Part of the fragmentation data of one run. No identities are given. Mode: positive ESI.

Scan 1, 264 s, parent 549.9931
mz,intensity
73.0279,65
80.0545,108
87.0440,76
89.0598,509
90.0630,31
102.0674,265
111.0733,38
117.0901,37
124.0806,260
131.0708,58
133.0858,999
134.0888,52
144.0769,185
146.0938,158
155.0987,142
166.0900,182
168.1065,41
175.0952,59
177.1121,491
178.1158,34
188.1034,160
199.1255,72
210.1160,79
221.1379,104
232.1309,64
254.1414,40
265.1655,35
276.1546,34
309.1911,31
547.2941,47
547.6252,57

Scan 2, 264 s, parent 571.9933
mz,intensity
89.0596,67
133.0859,124
144.0764,140
166.0901,152
177.1129,70
188.1035,121
210.1158,60
221.1384,44
232.1296,67
254.1437,55
569.9769,999
570.3107,892

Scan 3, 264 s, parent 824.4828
mz,intensity
87.0439,85
89.0596,681
117.0931,100
133.0862,999
134.0883,109
152.0754,85
155.1001,217
166.0899,91
168.1077,151
177.1134,712
178.1148,165
188.1044,173
210.1192,95
221.1391,528
232.1332,146
239.1570,154
243.1530,149
265.1652,209
266.1696,108
267.1778,105
287.1856,190
309.1953,345
366.1695,95
383.1082,86
394.2372,94
397.2476,126
517.1697,91
788.2498,87
810.2714,86
813.9719,104
821.4228,155
821.4576,203
821.7473,87
821.9907,287
822.3121,144
822.4792,372

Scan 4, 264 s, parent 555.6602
mz,intensity
73.0281,69
80.0552,87
87.0441,114
89.0598,629
102.0677,163
117.0903,38
124.0811,296
131.0694,52
133.0858,999
134.0888,62
144.0771,406
146.0933,161
155.0985,118
166.0900,362
168.1049,48
175.0957,46
177.1122,535
178.1163,49
188.1030,208
190.1198,34
199.1231,60
210.1163,117
221.1378,176
232.1286,78
254.1432,41
265.1650,43
349.1845,56
393.2098,77
437.2377,69
481.2628,46
525.2894,43

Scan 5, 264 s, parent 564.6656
mz,intensity
89.0598,610
117.0911,69
133.0857,999
134.0894,71
137.0622,74
144.0767,916
166.0900,841
175.0896,115
177.1120,673
188.1028,673
210.1163,391
221.1365,236
232.1302,287
235.7961,72
254.1419,280
265.1646,75
276.1560,116
283.1760,81
561.9677,257
562.3040,117
562.6370,80

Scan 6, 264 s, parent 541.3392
mz,intensity
73.0294,58
80.0553,180
89.0597,568
102.0674,353
103.0382,62
117.0926,63
124.0808,209
131.0704,45
133.0857,999
134.0890,54
144.0766,380
146.0934,220
155.0992,169
166.0896,387
168.1057,78
175.0960,72
177.1128,429
178.1178,83
188.1034,153
199.0908,40
210.1151,87
221.1400,200
222.1409,44
232.1297,68
265.1652,77
283.1698,37
305.1557,54
331.1759,40
349.1786,53
437.2366,43
479.2077,140
480.2061,42
481.2666,50
497.2142,66
525.2924,49

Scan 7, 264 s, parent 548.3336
mz,intensity
73.0291,52
80.0545,139
87.0442,73
89.0594,496
102.0676,310
111.0723,50
124.0807,312
131.0701,61
133.0858,999
134.0879,51
144.0768,110
146.0935,181
155.0989,186
166.0899,100
168.1071,45
175.0948,41
177.1125,468
188.1033,58
199.1257,55
210.1176,38
221.1390,116

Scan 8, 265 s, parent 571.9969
mz,intensity
80.0540,93
87.0438,60
89.0598,749
102.0676,194
117.0899,55
124.0805,262
131.0704,62
133.0859,907
134.0893,61
144.0769,473
146.0944,134
155.0991,124
166.0895,415
168.1061,68
175.0959,51
177.1127,704
178.1149,63
188.1035,343
199.1246,52
210.1161,146
221.1386,228
232.1301,115
265.1638,76
349.1827,78
393.2093,68
437.2348,67
481.2646,64
569.3115,69
569.9766,999
570.3124,885

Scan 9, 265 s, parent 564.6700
mz,intensity
73.0280,60
80.0547,93
87.0443,65
89.0595,480
102.0673,224
111.0736,44
117.0905,39
124.0809,266
131.0696,33
133.0858,999
134.0892,56
144.0766,214
146.0940,140
155.0992,185
166.0899,243
168.1073,50
175.0945,54
177.1118,507
178.1175,39
188.1034,145
199.1251,68
210.1164,86
221.1378,163
232.1293,101
254.1424,56
265.1652,39
561.9670,44
562.3000,48

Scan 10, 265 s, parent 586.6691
mz,intensity
89.0597,99
133.0852,103
144.0771,196
166.0895,129
177.1122,113
188.1035,86
210.1171,93
221.1382,47
232.1292,47
254.1424,56
584.6537,999
584.9861,787

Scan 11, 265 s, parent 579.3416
mz,intensity
89.0597,602
124.0801,70
133.0859,999
137.0635,75
144.0769,897
166.0900,837
177.1121,630
188.1034,586
210.1166,433
221.1390,271
232.1293,364
235.7929,83
254.1423,333
265.1630,122
276.1554,105
298.1685,78
559.1869,93
576.6415,89
576.9784,80
577.3116,84

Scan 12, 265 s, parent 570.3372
mz,intensity
73.0278,55
80.0545,64
87.0445,57
89.0596,668
102.0675,196
117.0906,44
124.0802,219
131.0696,42
133.0858,999
134.0897,68
144.0769,372
146.0939,119
155.0983,114
166.0900,381
168.1084,64
175.0962,64
177.1123,532
178.1139,44
188.1025,201
199.1240,54
210.1183,93
221.1390,164
232.1306,66
265.1658,44
305.1567,41
349.1814,47
393.2079,44
437.2331,70
481.2646,55
525.2877,44

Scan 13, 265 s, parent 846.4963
mz,intensity
89.0600,609
102.0705,135
117.0900,119
133.0847,999
134.0875,113
155.0714,232
155.1020,190
166.0907,122
177.1139,747
178.1157,146
188.1053,139
199.1279,307
219.1235,136
221.1389,794
243.1525,285
265.1616,454
275.1449,108
303.1692,163
309.1936,215
331.1780,99
443.2281,92
479.2021,117
486.3004,116
532.2510,94
574.1489,97
593.3398,136
615.2407,106
617.3649,175
716.8970,92
780.0773,100
842.9487,97
843.4888,110
843.9974,579
844.5012,460
844.9907,153

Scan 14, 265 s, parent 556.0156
mz,intensity
73.0282,81
80.0545,120
87.0447,59
89.0599,659
102.0679,248
117.0904,37
124.0806,288
133.0857,999
134.0877,57
144.0764,411
146.0945,186
155.0991,108
159.0990,36
166.0908,258
168.1063,78
177.1117,548
188.1028,116
190.1189,73
199.1213,58
210.1155,91
221.1386,171
232.1277,49
243.1440,54
254.1456,31
265.1666,51
283.1715,31
287.1422,32
349.1806,56
393.2107,101
437.2387,120
481.2638,34
525.2823,66
554.2495,85

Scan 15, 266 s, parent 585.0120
mz,intensity
89.0598,511
133.0862,999
134.0883,101
144.0762,784
146.0926,101
166.0896,772
175.0916,99
177.1117,637
188.1033,558
210.1164,390
221.1391,264
232.1294,441
254.1430,222
276.1562,115
559.1863,206
577.1945,161
579.3219,95
582.3009,112

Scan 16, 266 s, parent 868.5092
mz,intensity
89.0624,136
133.0871,382
144.0791,315
177.1134,494
178.1197,121
188.1036,207
210.1113,153
232.1282,166
254.1378,171
265.1693,226
276.1562,173
303.1698,134
415.2619,121
483.7761,112
534.1863,136
561.2925,134
750.1984,114
857.5150,257
858.0026,153
858.4896,130
864.9614,125
865.3543,119
865.4746,380
866.0085,937
866.3431,145
866.5107,999
867.0091,345

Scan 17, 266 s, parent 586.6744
mz,intensity
73.0287,46
80.0551,64
87.0438,101
89.0598,584
102.0677,165
117.0903,55
124.0805,206
131.0704,59
133.0860,999
134.0896,71
144.0770,385
146.0932,115
155.0985,72
166.0900,444
168.1066,57
177.1118,527
178.1156,49
188.1035,264
199.1230,42
210.1169,180
221.1384,178
232.1295,124
254.1417,45
265.1650,62
349.1803,41
393.2068,73
437.2371,59
481.2613,45
525.2871,46
569.3121,52
584.6522,488
584.9875,442

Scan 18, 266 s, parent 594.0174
mz,intensity
89.0598,573
133.0857,999
134.0895,82
144.0769,929
166.0901,952
177.1118,581
188.1033,809
210.1171,598
221.1373,230
232.1289,344
235.7931,98
254.1428,354
276.1562,138
591.3188,231
591.6542,136
591.9882,111
592.3188,77

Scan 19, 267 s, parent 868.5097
mz,intensity
89.0595,345
103.0386,133
117.0879,164
131.0729,191
133.0866,999
134.0865,159
161.1205,217
175.0954,328
177.1140,635
195.1208,130
199.1255,311
210.1179,134
221.1371,467
232.1284,127
243.1545,331
254.1424,183
265.1644,164
287.1791,183
293.1560,122
301.1496,141
303.1714,159
309.1857,224
327.2027,103
397.2419,141
495.2136,102
503.3094,108
529.3182,113
602.0082,150
622.0319,108
728.8047,106
858.2323,100
864.8996,109
865.4706,116
865.9955,136
866.3590,108
866.5073,430

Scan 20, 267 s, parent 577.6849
mz,intensity
73.0289,40
80.0549,108
87.0440,84
89.0597,536
102.0677,252
111.0724,54
124.0806,392
131.0706,70
133.0860,999
134.0892,67
144.0766,140
146.0935,155
155.0989,220
166.0893,120
168.1078,55
175.0947,37
177.1117,505
178.1163,52
188.1035,91
199.1249,90
210.1163,74
221.1385,145
232.1304,51
254.1435,41
265.1638,41

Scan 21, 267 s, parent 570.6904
mz,intensity
80.0538,118
87.0425,67
89.0598,606
102.0674,269
103.0401,110
113.0600,49
122.0631,68
124.0800,270
131.0693,87
133.0861,999
134.0902,83
144.0766,442
146.0940,162
155.0999,162
164.0977,53
166.0899,363
168.1082,72
175.0953,70
177.1122,599
178.1142,77
188.1022,87
199.0892,70
199.1239,59
210.1161,80
221.1383,189
232.1292,65
254.1409,36
265.1663,48
283.1749,36
303.1499,39
393.2072,82
419.2262,34
437.2345,38
481.2610,59
525.2848,53

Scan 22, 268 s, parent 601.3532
mz,intensity
73.0282,48
80.0547,82
87.0441,61
89.0595,668
102.0678,169
117.0908,45
124.0806,276
131.0706,71
133.0859,999
134.0888,40
144.0768,430
146.0931,124
155.0990,104
166.0898,407
168.1061,55
175.0976,53
177.1125,590
188.1030,209
190.1196,43
199.1229,61
210.1160,150
221.1378,250
232.1295,111
254.1419,60
265.1639,51
393.2081,66
437.2341,73
481.2600,45
525.2885,38
569.3157,39
599.3268,405
599.6623,338

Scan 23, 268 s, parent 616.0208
mz,intensity
89.0599,225
133.0855,274
144.0768,198
166.0901,267
177.1128,139
188.1037,206
210.1155,91
221.1364,82
232.1286,145
254.1424,91
613.3301,51
614.0020,993
614.3378,999

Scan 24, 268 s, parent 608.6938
mz,intensity
89.0593,692
117.0920,84
133.0860,944
134.0887,90
144.0767,923
166.0900,999
175.0891,101
177.1120,545
180.1021,307
188.1033,780
210.1155,575
221.1390,258
232.1293,448
235.7944,85
254.1435,332
265.1468,77
276.1554,109
301.1554,252
303.1700,984
304.1725,180
484.2428,196
485.2487,75
605.9942,156
606.3307,120
606.6580,163

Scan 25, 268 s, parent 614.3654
mz,intensity
89.0596,510
124.0781,126
133.0861,999
144.0766,677
155.0979,113
166.0897,808
177.1122,562
180.1031,99
188.1027,497
210.1167,434
221.1384,308
232.1293,349
235.7930,126
254.1420,280
265.1446,119
303.1696,314
304.1750,128
305.1768,109
609.0135,148

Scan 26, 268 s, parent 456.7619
mz,intensity
73.0286,145
80.0529,125
89.0594,969
102.0676,274
124.0798,353
131.0671,84
133.0860,999
137.0645,178
139.0493,89
143.0662,89
144.0765,563
146.0929,220
152.0601,107
166.0893,265
174.0732,121
177.1123,587
188.1030,170
190.1176,85
196.0807,98
221.1370,222
349.1845,101
447.2328,86
455.2430,263

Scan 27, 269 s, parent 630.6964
mz,intensity
89.0587,167
133.0845,222
144.0754,195
166.0878,275
177.1096,129
188.1018,202
210.1140,145
221.1143,83
232.1263,142
254.1384,109
265.1435,42
329.1453,68
628.6697,999
629.0054,816

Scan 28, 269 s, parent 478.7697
mz,intensity
89.0579,78
102.0662,41
133.0846,214
144.0751,183
146.0902,31
166.0871,111
174.0705,51
177.1098,113
188.1000,68
210.1155,43
232.1311,41
251.0784,40
380.3284,33
382.3436,35
471.7385,35
475.7450,147
475.9977,111
476.2485,66
477.2500,999

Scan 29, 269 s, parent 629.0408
mz,intensity
89.0589,643
102.0665,111
117.0893,68
124.0794,119
133.0842,999
134.0862,80
144.0750,589
146.0919,86
155.0971,74
166.0883,779
175.0905,64
177.1097,611
188.1012,450
199.1217,79
210.1140,353
221.1343,220
232.1262,190
254.1386,166
265.1596,101
276.1549,124
298.1653,72
329.1436,105
393.2040,79
437.2334,68
501.2286,104

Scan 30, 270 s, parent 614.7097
mz,intensity
73.0274,36
80.0542,92
87.0427,86
89.0587,641
102.0658,186
117.0890,88
124.0794,276
131.0691,68
133.0841,999
134.0873,98
144.0751,438
146.0911,171
155.0968,152
166.0877,402
168.1041,65
175.0950,50
177.1100,653
178.1147,33
188.1011,276
190.1163,37
199.1209,71
210.1129,117
221.1358,219
232.1273,82
254.1384,55
265.1606,69
283.1716,46
303.1660,86
393.2027,60
437.2307,71
481.2520,54
525.2780,50

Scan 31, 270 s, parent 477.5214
mz,intensity
73.0272,120
89.0584,698
102.0656,215
124.0787,381
133.0840,999
134.0884,115
137.0615,115
144.0752,403
146.0918,210
166.0871,332
168.1035,142
174.0704,131
177.1089,722
188.1002,254
210.1117,197
221.1364,190
437.2325,140
475.7448,186
475.9965,203

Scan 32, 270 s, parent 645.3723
mz,intensity
89.0562,294
117.0855,59
124.0764,105
133.0813,450
134.0840,68
144.0716,359
146.0883,60
166.0845,352
177.1055,316
188.0971,332
210.1093,200
221.1300,134
232.1212,268
254.1336,150
642.6467,64
643.3317,999
643.6661,868

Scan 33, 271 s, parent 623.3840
mz,intensity
73.0256,40
80.0512,125
87.0410,89
89.0564,505
102.0640,266
117.0869,47
124.0761,310
131.0652,55
133.0809,999
134.0847,56
144.0723,120
146.0883,174
155.0934,269
166.0840,150
168.1011,69
175.0891,45
177.1059,617
178.1099,47
188.0958,128
190.1148,32
199.1179,150
210.1085,69
221.1305,210
232.1212,46
243.1402,46
265.1548,78
309.1791,32
500.2212,62
539.9856,35

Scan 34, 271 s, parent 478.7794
mz,intensity
73.0259,201
80.0515,297
87.0409,93
89.0567,909
102.0639,469
117.0855,56
124.0760,544
131.0646,90
133.0813,999
134.0839,73
137.0592,112
144.0723,293
146.0879,220
155.0938,107
166.0849,183
168.1004,63
175.0869,71
177.1059,480
188.0957,161
210.1082,77
221.1299,145
345.2036,151
393.1934,76
437.2234,87
477.2382,136

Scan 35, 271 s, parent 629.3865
mz,intensity
80.0514,55
87.0405,85
89.0566,387
102.0644,115
117.0874,66
124.0765,207
131.0651,64
133.0811,999
134.0869,54
144.0715,402
146.0876,171
155.0923,147
166.0839,470
168.1005,45
175.0910,33
177.1061,595
178.1088,37
188.0968,279
190.1123,38
199.1194,82
210.1086,217
221.1312,178
232.1198,104
243.1395,40
254.1333,67
265.1555,69
276.1454,41
283.1660,48
329.1381,43
349.1728,58
393.1948,64
481.2409,40
525.2762,47

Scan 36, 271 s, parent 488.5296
mz,intensity
73.0259,112
80.0515,148
89.0563,698
102.0637,233
124.0756,243
133.0807,999
144.0710,677
146.0887,157
166.0836,491
168.1004,89
177.1057,695
188.0960,301
210.1089,130
221.1310,197
232.1196,174
393.1944,90
437.2218,124
481.2479,232
486.7426,104
486.9922,156

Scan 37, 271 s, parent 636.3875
mz,intensity
73.0261,48
80.0514,68
87.0411,102
89.0563,494
102.0637,194
117.0873,54
124.0760,350
131.0651,35
133.0810,999
134.0841,47
144.0720,153
146.0885,170
155.0932,236
166.0845,173
168.1005,73
175.0890,60
177.1057,533
178.1090,44
188.0967,126
190.1126,38
199.1182,112
210.1088,90
221.1302,174
232.1216,87
243.1425,39
254.1335,70
265.1524,39

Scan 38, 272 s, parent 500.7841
mz,intensity
89.0552,601
102.0622,174
124.0731,229
133.0791,855
137.0555,78
144.0697,494
146.0863,154
166.0811,448
177.1033,499
188.0939,278
210.1062,129
221.1268,180
232.1167,142
254.1307,77
437.2096,89
481.2366,82
497.9896,111
498.7382,76
499.2447,999

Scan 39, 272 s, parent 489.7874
mz,intensity
73.0247,135
73.0602,32
80.0505,228
87.0397,109
89.0551,778
102.0625,390
111.0657,43
124.0742,377
131.0624,61
133.0791,999
134.0834,56
137.0560,54
144.0689,153
146.0861,145
155.0908,106
166.0811,180
177.1032,432
178.1061,42
188.0926,36
190.1092,31
210.1060,35
221.1266,121
232.1177,39
265.1515,42
393.1906,38
437.2139,54
481.2397,39
488.2346,49

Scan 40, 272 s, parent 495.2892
mz,intensity
73.0249,104
80.0500,92
87.0394,68
89.0551,558
102.0623,287
111.0678,46
124.0743,323
133.0789,999
134.0824,86
137.0565,80
144.0697,386
146.0856,166
155.0911,82
166.0817,230
168.0988,54
175.0849,40
177.1032,493
188.0934,190
210.1053,129
221.1265,148
232.1183,99
254.1301,48
349.1642,69
393.1869,71
437.2113,68
438.2184,43
481.2374,63

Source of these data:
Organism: Homo sapiens
Acquired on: maXis
Preparation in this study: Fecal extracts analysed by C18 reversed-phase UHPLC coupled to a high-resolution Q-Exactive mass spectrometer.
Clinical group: ulcerative colitis
Material: feces
Study: IBD Severity Part 2 Human Samples
Repository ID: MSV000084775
